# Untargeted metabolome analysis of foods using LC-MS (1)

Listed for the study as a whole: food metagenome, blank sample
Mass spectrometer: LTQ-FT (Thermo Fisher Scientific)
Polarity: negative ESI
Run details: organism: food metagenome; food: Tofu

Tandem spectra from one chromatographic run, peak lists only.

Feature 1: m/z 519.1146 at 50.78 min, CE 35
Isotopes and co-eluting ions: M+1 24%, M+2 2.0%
475.1685 999

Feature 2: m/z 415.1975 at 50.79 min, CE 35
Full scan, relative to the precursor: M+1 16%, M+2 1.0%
160.9372 34
271.2028 35
355.2326 999
373.2328 262

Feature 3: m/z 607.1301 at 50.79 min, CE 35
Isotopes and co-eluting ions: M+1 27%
193.0876 159
309.1371 118
408.8325 227
409.9309 461
411.0526 193
412.9601 183
413.9501 302
415.0690 146
447.3289 119
523.0218 213
546.9348 135
547.9722 999
548.9801 227
565.0471 259

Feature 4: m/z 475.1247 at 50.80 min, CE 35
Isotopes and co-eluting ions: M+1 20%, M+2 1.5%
150.9923 20
271.0935 999
272.0884 437
433.2310 21

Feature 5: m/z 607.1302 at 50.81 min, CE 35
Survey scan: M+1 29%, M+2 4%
193.1213 211
197.0839 118
217.0696 48
261.0740 136
265.0999 201
309.0945 111
353.1406 81
364.9211 95
369.0918 59
371.1165 61
408.9741 670
413.0303 491
431.1161 62
546.9929 999

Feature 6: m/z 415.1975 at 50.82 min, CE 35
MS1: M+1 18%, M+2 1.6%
160.9607 22
271.1163 23
355.2521 999
373.3068 270

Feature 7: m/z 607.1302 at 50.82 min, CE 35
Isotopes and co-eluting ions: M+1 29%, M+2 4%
193.0884 252
265.0731 135
408.9973 278
410.0044 500
410.9463 140
413.1371 308
414.0051 337
414.9961 142
447.4485 165
523.1359 241
546.7809 129
547.9322 999
548.9232 363
565.1230 174

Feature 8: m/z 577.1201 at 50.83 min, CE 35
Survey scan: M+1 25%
193.0295 243
235.1261 120
261.1357 114
278.9332 96
323.1039 71
382.9839 470
400.9576 98
409.0036 753
433.2110 350
434.1368 83
475.2451 160
515.2830 95
516.9472 999
518.0453 124

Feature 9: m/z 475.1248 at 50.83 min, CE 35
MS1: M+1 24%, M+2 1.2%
271.1233 999
272.1801 220
415.2173 23
433.1320 24

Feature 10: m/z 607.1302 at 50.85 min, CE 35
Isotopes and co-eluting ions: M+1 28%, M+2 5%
193.0578 187
197.0199 156
217.1190 90
261.1543 161
265.0704 243
309.0278 101
353.0509 86
365.0025 82
368.9628 86
408.9926 771
413.0338 431
431.0530 81
546.4593 104
547.0798 999

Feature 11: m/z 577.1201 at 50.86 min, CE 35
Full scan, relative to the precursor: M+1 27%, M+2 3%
193.0348 234
235.0540 103
261.1490 168
278.9468 77
341.0612 73
365.0214 77
383.0567 577
401.1102 115
408.9908 866
409.9296 56
433.2433 313
475.2191 97
516.9993 999
518.1354 108

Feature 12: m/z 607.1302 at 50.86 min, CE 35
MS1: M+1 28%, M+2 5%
193.0588 208
197.1040 197
262.1849 145
265.1642 178
266.0884 163
366.0665 161
408.9802 385
409.9814 597
411.1169 161
413.0042 329
414.0346 356
547.9117 999
548.9758 216
565.0235 205

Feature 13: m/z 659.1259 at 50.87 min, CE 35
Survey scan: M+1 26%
207.0941 166
235.0693 678
261.0516 22
278.9450 281
323.0656 221
447.0636 294
472.5649 22
490.9479 999
508.9861 112
586.2554 28
614.7118 25
629.5419 57
638.6286 42
640.4605 48

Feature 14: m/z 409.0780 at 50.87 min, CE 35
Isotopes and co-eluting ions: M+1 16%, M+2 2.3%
126.9859 242
128.9394 20
133.9449 23
171.0323 85
193.0011 999
214.9839 61
261.0504 87
349.0699 48
365.0812 129
372.2453 28

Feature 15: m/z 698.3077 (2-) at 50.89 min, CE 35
624.4757 26
645.3288 91
653.4943 81
654.3964 614
674.6393 179
675.2990 999
676.5096 27
1231.6351 22
1291.5035 89
1349.6799 68
1351.5051 874

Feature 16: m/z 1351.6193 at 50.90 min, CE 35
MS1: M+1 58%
519.2299 98
749.2159 86
849.4230 186
949.3815 102
967.5731 575
977.9865 90
1025.4320 154
1043.5027 460
1187.5492 217
1205.4875 999
1247.7528 440
1291.6423 577
1309.6423 813
1333.5046 213

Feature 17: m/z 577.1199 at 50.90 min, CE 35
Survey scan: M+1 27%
166.9265 63
193.0338 249
217.0727 63
235.1218 125
261.0515 175
278.8418 102
365.0536 83
382.9713 506
401.1218 95
408.9566 958
410.0065 66
433.2665 188
516.9275 999
518.0626 115

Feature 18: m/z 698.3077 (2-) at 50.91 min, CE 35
606.4356 31
615.4083 21
645.3091 130
654.4150 584
675.3355 999
1291.5662 89
1351.5360 684
1352.7426 72

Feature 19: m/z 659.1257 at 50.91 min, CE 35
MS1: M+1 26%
189.1630 22
192.0527 34
207.0078 172
235.0848 493
261.2151 30
279.0830 185
323.0756 153
447.0016 264
490.9991 999
509.1786 75
614.3149 22
615.2159 40
629.2791 30
638.3748 46

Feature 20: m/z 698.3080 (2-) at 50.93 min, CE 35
606.4640 23
615.3589 29
624.3203 42
645.2746 106
654.3967 606
675.2491 999
1231.5476 24
1291.6335 102
1351.6527 834

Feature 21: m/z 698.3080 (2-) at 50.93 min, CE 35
606.4807 24
615.3456 34
624.4000 37
645.2715 100
654.3890 618
675.2546 999
675.8863 67
1231.5344 25
1291.5386 76
1351.5770 785
1352.7028 101

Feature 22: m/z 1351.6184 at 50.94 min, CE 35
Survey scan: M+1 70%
791.3918 56
925.4707 108
949.4493 100
967.5455 218
991.4023 55
1025.5537 90
1043.5669 174
1187.5999 390
1189.6951 53
1205.5153 890
1247.5388 435
1291.6101 520
1309.6292 999
1333.4094 188

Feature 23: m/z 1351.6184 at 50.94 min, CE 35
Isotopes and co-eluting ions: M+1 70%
949.5398 125
967.4744 161
1043.5071 124
1187.5088 414
1188.5559 118
1205.6067 878
1206.5847 273
1247.4595 449
1248.5515 144
1291.4899 542
1292.6522 166
1309.5510 999
1310.5923 334
1333.5208 196

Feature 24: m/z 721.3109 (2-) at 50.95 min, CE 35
544.9859 254
625.1952 957
630.7645 250
645.8688 327
651.0069 340
661.2264 733
675.2045 999
677.2656 492
697.7167 379
699.8995 320
711.9775 374
1188.3347 259
1351.9237 640
1352.9810 490

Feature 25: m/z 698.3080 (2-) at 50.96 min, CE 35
606.4129 26
615.4352 37
624.5065 34
645.3232 119
654.3616 611
675.2303 999
1231.6375 35
1291.5460 90
1351.5183 883

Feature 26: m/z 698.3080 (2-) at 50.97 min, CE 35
606.4357 32
615.3554 26
624.3581 36
645.2582 118
654.4100 654
675.3377 999
1231.5796 22
1291.6133 110
1351.5399 750
1352.5499 130

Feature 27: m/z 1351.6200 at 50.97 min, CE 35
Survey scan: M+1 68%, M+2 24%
877.5150 97
881.4370 81
925.4966 101
949.4010 111
967.4501 168
1025.4347 128
1043.6145 189
1187.5261 413
1189.5464 83
1205.6506 999
1247.5770 476
1291.6082 598
1309.5380 979
1333.6298 214

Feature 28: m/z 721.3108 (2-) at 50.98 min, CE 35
255.3660 260
475.3045 325
492.6743 226
645.3430 222
649.2239 451
661.0115 359
677.3349 531
697.8237 407
699.1318 347
703.1529 558
704.0325 320
957.2649 331
1054.6390 246
1352.5210 999

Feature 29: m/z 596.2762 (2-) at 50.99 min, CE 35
573.3087 999

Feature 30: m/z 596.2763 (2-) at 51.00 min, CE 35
573.3708 999
